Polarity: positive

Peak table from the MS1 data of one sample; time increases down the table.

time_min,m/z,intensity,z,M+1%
14.96,366.311,4.9e1,-,-
14.96,180.955,4.3e1,-,-
14.96,426.405,4.3e1,-,-
14.96,686.517,3.0e1,-,-
14.97,492.446,1.2e2,-,-
14.97,485.377,5.6e1,-,-
14.97,457.332,3.2e1,-,-
14.97,156.991,3.1e1,-,-
14.98,504.446,1.0e2,-,-
14.98,592.574,5.6e1,-,-
14.98,545.467,5.5e1,-,-
14.98,503.425,5.4e1,-,-
14.98,448.378,4.9e1,-,-
14.98,265.247,3.9e1,-,-
14.98,192.974,3.0e1,-,-
14.98,674.500,3.0e1,-,-
14.98,335.268,6.2e1,-,-
14.98,566.543,6.1e1,-,-
14.98,439.394,4.8e1,-,-
14.98,606.575,4.6e1,-,-
14.98,620.606,4.3e1,-,-
14.99,586.473,6.7e1,-,-
14.99,502.425,6.3e1,-,-
14.99,396.335,5.6e1,-,-
15.00,454.430,9.4e1,-,-
15.00,424.366,7.9e1,-,-
15.00,489.401,6.3e1,-,-
15.00,349.270,4.4e1,-,-
15.00,568.561,4.1e1,-,-
15.00,395.335,3.7e1,-,-
15.01,614.482,1.1e2,-,-
15.01,531.444,9.1e1,-,-
15.01,490.433,8.6e1,-,-
15.01,576.533,5.7e1,-,-
15.01,422.361,5.7e1,-,-
15.01,746.549,5.6e1,-,-
15.01,407.332,4.1e1,-,-
15.02,584.479,7.1e1,-,-
15.02,366.318,4.9e1,-,-
15.02,459.344,4.1e1,-,-
